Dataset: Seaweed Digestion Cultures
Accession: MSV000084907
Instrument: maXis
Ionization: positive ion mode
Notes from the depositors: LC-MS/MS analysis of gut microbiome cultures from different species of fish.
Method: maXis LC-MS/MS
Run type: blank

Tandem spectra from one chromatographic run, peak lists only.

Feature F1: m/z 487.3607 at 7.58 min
80.9477:8; 138.9053:6; 140.9031:6; 196.8598:3; 198.8595:4; 209.0770:4; 263.0457:9; 319.1091:12; 375.1715:10; 376.1718:6; 487.3591:100

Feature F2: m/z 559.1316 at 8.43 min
123.0423:2; 169.0862:2; 196.8661:2; 197.0764:2; 209.0756:2; 226.9477:3; 227.0414:2; 237.1116:3; 253.1056:2; 254.8256:2; 256.8203:2; 283.1168:2; 287.0038:2; 356.0739:2; 357.0652:3; 497.4247:2; 559.1304:100

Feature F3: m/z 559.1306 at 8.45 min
82.9430:3; 123.0412:3; 123.0786:4; 158.9640:8; 164.0805:3; 197.0773:3; 216.9199:3; 218.9149:3; 223.0892:4; 225.0598:4; 226.9520:8; 258.8164:3; 301.0547:3; 357.0706:4; 559.1304:100

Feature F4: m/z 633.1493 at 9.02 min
123.0418:3; 165.0880:2; 181.0869:2; 196.8632:2; 209.0737:2; 211.0914:3; 216.9222:3; 223.0602:2; 223.0939:2; 226.9468:2; 281.1380:2; 307.1483:3; 309.1286:3; 311.1479:2; 323.1375:2; 349.1718:2; 355.0702:2; 356.0684:2; 357.0663:3; 631.4547:3; 633.1502:100

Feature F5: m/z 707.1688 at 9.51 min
80.9470:2; 123.0417:1; 137.0553:2; 179.0665:1; 179.0999:1; 181.0815:1; 193.0823:2; 195.0956:1; 197.0775:2; 206.8923:2; 209.0773:1; 211.0936:1; 216.9212:1; 223.0910:1; 237.1082:2; 242.8481:1; 256.8221:1; 261.1476:1; 295.1471:1; 300.0612:2; 355.0691:2; 357.0776:1; 360.7608:1; 367.1718:1; 381.1826:1; 704.5152:1; 705.5854:1; 707.1683:100

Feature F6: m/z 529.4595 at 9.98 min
80.9476:5; 123.0418:7; 137.0563:4; 158.9638:2; 163.0690:3; 179.0687:2; 181.0822:3; 191.0656:2; 193.0818:3; 195.0977:3; 196.8667:2; 197.0772:6; 198.8618:2; 209.0768:6; 216.9193:2; 221.1128:2; 223.0932:2; 237.1043:2; 251.1234:4; 267.1181:3; 271.1159:2; 279.1168:2; 337.1603:3; 351.1790:2; 371.1548:2; 399.1933:2; 527.4426:17; 529.4576:100

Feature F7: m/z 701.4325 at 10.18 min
80.9469:4; 123.0416:14; 137.0554:10; 163.0724:4; 181.0823:9; 193.0821:4; 195.0986:5; 196.8648:4; 197.0750:6; 206.8945:4; 209.0765:8; 211.0905:6; 223.0951:4; 237.1058:6; 251.1253:7; 253.1070:5; 254.8201:4; 256.8202:4; 267.1258:6; 309.1645:6; 323.1455:5; 329.1559:4; 369.1888:5; 698.4852:7; 699.3710:10; 699.4895:4; 699.5500:8; 701.4296:100

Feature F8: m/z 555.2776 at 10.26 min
121.0609:20; 123.0409:100; 137.0574:28; 153.0544:20; 163.0725:23; 165.0513:23; 181.0828:83; 191.0663:22; 193.0811:46; 195.0986:38; 197.0790:37; 209.0786:42; 211.0917:20; 223.0921:24; 235.1280:42; 237.1086:71; 249.1081:27; 251.1252:32; 253.1050:19; 254.8222:20; 256.8206:25; 267.1166:28; 293.1355:20; 309.1312:39; 311.1453:27; 323.1467:29; 553.2857:52; 555.2785:27

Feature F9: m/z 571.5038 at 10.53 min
123.0407:12; 137.0558:5; 140.9036:3; 179.0668:5; 181.0817:10; 193.0811:6; 195.0986:6; 196.8629:4; 197.0764:6; 209.0768:8; 211.0916:4; 223.0942:5; 235.1254:3; 237.1069:8; 249.1081:4; 251.0866:3; 253.1023:5; 256.8192:3; 265.1056:3; 267.1183:4; 279.1190:4; 283.1132:3; 295.1189:3; 295.1524:4; 323.1455:3; 569.3027:5; 569.4924:6; 571.5032:100

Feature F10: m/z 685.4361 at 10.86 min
80.9466:5; 123.0411:28; 137.0579:5; 164.0806:5; 179.0647:9; 181.0829:8; 193.0822:9; 195.0969:6; 196.8637:5; 197.0753:4; 209.0798:8; 235.1262:4; 237.1083:13; 249.1092:6; 253.1042:8; 254.8232:4; 256.8198:9; 267.1173:5; 283.1140:6; 295.1500:6; 309.1289:7; 311.1438:5; 323.1464:4; 365.1898:5; 381.1856:5; 425.2095:5; 683.6280:17; 685.4355:100

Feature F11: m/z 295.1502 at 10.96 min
82.9448:8; 90.9771:12; 123.0408:23; 163.0716:11; 179.0663:85; 179.1030:5; 180.0711:6; 181.0815:5; 193.0811:8; 195.0981:14; 221.1129:11; 223.0948:5; 233.1134:6; 235.0931:48; 235.1288:7; 236.0981:5; 237.1082:100; 238.1105:11; 277.1416:5; 293.1404:12; 295.1498:19

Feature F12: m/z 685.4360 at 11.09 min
123.0424:13; 137.0564:9; 177.0874:4; 179.0682:5; 181.0824:11; 195.0984:6; 197.0784:6; 207.0968:4; 209.0763:9; 211.0951:5; 216.9211:7; 223.0949:6; 237.1072:9; 251.1220:4; 253.1035:9; 253.1415:4; 281.1339:4; 295.1497:5; 309.1305:6; 309.1679:4; 311.1424:4; 323.1471:8; 397.1800:4; 627.5645:5; 683.3527:5; 683.5579:4; 683.6276:10; 685.4348:100

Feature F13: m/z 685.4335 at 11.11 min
123.0410:10; 137.0551:7; 177.0897:4; 181.0814:8; 193.0823:5; 195.0972:7; 197.0757:11; 209.0789:5; 216.9222:6; 237.1070:8; 253.1010:8; 254.8190:4; 256.8171:4; 265.1034:4; 267.1196:7; 269.1321:4; 295.1486:6; 297.1313:6; 309.1617:4; 311.1381:4; 323.1447:5; 325.1588:4; 367.1683:5; 683.3436:4; 683.4407:4; 683.5997:5; 683.6259:5; 685.4350:100

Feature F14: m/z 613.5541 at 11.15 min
80.9481:5; 121.0618:6; 123.0402:22; 137.0579:5; 163.0734:5; 177.0873:6; 181.0832:11; 193.0811:4; 195.0991:14; 197.0781:11; 209.0776:9; 216.9216:5; 223.0921:9; 226.9501:6; 235.1280:5; 237.1091:11; 251.1219:8; 271.1181:5; 279.1177:4; 283.1151:4; 293.1352:9; 295.1496:10; 311.1461:6; 323.1441:7; 325.1578:5; 341.1604:5; 611.3057:7; 613.5535:100

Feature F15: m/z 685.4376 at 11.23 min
685.4375:100

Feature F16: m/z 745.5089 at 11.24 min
80.9475:5; 82.9444:3; 83.0604:93; 84.0645:6; 123.0410:7; 137.0565:6; 181.0828:6; 193.0815:4; 195.0990:5; 208.8913:3; 211.0926:3; 216.9223:4; 235.1328:3; 237.1094:5; 251.1256:3; 253.1052:5; 267.1196:4; 281.1296:3; 311.1466:5; 327.1463:3; 363.1768:3; 385.1821:3; 685.4355:100; 686.4377:38; 687.4448:9; 742.6012:3; 742.6608:3; 743.6057:4

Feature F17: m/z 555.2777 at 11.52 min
123.0416:83; 137.0565:57; 158.9640:30; 163.0734:28; 179.0651:26; 179.1042:29; 181.0835:69; 193.0828:67; 195.0992:32; 197.0772:40; 209.0786:49; 211.0930:29; 221.1140:30; 223.0938:30; 235.1301:33; 237.1103:100; 251.1242:58; 253.1040:46; 253.1388:29; 267.1176:33; 293.1354:26; 295.1509:42; 309.1283:27; 311.1460:30; 367.1719:26; 425.2137:27; 553.2612:64; 555.2814:24

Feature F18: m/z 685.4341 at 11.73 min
123.0417:6; 137.0558:6; 158.9637:2; 163.0720:4; 164.0826:2; 181.0808:5; 193.0814:3; 195.0971:3; 197.0777:5; 209.0765:5; 216.9206:8; 226.9520:4; 235.1311:3; 237.1089:9; 251.1251:4; 253.1037:3; 267.1191:5; 277.1386:3; 281.1394:3; 293.1281:3; 295.1481:4; 309.1648:3; 323.1459:5; 367.1729:3; 385.1849:2; 683.3367:3; 683.6255:7; 685.4351:100

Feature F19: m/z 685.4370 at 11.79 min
123.0410:7; 125.0210:3; 137.0572:5; 177.0876:4; 181.0818:5; 193.0842:6; 195.0981:3; 197.0772:3; 209.0747:3; 211.0960:3; 216.9210:10; 218.9179:2; 226.9512:4; 235.1298:2; 237.1109:6; 251.1238:3; 253.1048:4; 265.1046:3; 267.1194:3; 295.1492:6; 309.1617:4; 311.1468:5; 323.1441:4; 367.1696:3; 683.3263:3; 683.5565:3; 683.6326:15; 685.4376:100

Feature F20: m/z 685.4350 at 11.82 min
123.0402:7; 137.0560:5; 158.9624:5; 179.0668:4; 181.0813:5; 193.0806:5; 195.0976:6; 197.0779:5; 209.0781:6; 211.0925:4; 216.9223:8; 223.0919:3; 226.9485:5; 235.1295:2; 237.1082:8; 253.1037:4; 265.1019:3; 295.1486:4; 297.1272:3; 311.1443:4; 323.1474:3; 341.1538:3; 345.1521:3; 353.1529:3; 367.1719:3; 683.3242:3; 683.6334:12; 685.4351:100

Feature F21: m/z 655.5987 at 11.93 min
123.0394:8; 137.0560:5; 165.0501:3; 181.0829:7; 193.0824:5; 195.0979:3; 197.0792:4; 206.8925:5; 209.0759:5; 216.9195:6; 223.0948:3; 226.9498:4; 237.1076:10; 251.1227:4; 253.1006:5; 265.1066:3; 283.1147:3; 293.1340:4; 295.1507:6; 323.1435:6; 323.1813:3; 325.1620:3; 337.1587:3; 349.1956:3; 367.1697:3; 397.1761:3; 653.3458:7; 655.5977:100

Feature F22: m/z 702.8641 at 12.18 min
90.9762:5; 158.9632:24; 226.9507:100; 227.9549:3; 294.9379:5; 362.9261:16; 430.9128:7

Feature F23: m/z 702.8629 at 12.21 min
90.9760:7; 158.9636:26; 200.9502:4; 226.9506:100; 228.9558:2; 280.8932:2; 294.9332:3; 362.9261:11; 430.9177:6
